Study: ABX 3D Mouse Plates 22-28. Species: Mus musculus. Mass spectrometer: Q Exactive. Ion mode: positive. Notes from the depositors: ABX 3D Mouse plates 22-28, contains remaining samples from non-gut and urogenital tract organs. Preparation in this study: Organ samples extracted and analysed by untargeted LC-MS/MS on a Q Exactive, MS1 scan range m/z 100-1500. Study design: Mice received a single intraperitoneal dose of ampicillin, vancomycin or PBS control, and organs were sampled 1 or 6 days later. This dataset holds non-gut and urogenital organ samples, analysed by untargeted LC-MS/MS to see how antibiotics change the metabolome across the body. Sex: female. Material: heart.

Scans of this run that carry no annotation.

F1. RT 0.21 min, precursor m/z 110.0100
**strong** 68.9824 / 82.0138 / 86.9926 / 100.0242 / 105.0031
**weak** 87.9933 / 101.0250 / 106.0038

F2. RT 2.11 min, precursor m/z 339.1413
**strong** 110.0713 / 339.1414
**weak** 72.0812 / 84.0809 / 85.0286 / 197.1971

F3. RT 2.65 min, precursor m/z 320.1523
**strong** 138.0215 / 320.1524
**weak** 67.9848 / 72.9789 / 91.0962

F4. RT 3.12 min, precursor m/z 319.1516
**strong** 319.1510
**weak** 54.9739 / 88.8871 / 145.1143 / 206.9295

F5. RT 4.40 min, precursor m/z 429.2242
**strong** 429.2282
**weak** 77.0134 / 93.9146 / 145.8124 / 285.9459

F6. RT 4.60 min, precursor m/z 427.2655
**strong** 427.2642
**weak** 54.0646 / 226.7896 / 356.2459 / 366.6852

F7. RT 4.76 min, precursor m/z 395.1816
**strong** 395.1826
**weak** 174.0651

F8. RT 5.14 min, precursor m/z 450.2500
**strong** 450.2544
**weak** 107.9649 / 299.0507

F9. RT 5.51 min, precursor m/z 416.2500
**strong** 119.0853 / 120.0888
**weak** 416.2475

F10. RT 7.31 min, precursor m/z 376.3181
**strong** 376.3186
**weak** 57.1007 / 57.8222 / 58.0300 / 62.5492 / 64.8538 / 80.6416 / 84.9593 / 99.6731 / 107.6704 / 114.2724 / 295.5728

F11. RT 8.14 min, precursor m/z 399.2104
**strong** 57.0703 / 184.0733 / 399.2103
**weak** 57.9863

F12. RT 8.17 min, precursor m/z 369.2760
**strong** 369.2748
**weak** 90.9765

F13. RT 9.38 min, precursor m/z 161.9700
**strong** 53.9267 / 67.0541 / 101.9455 / 121.0758
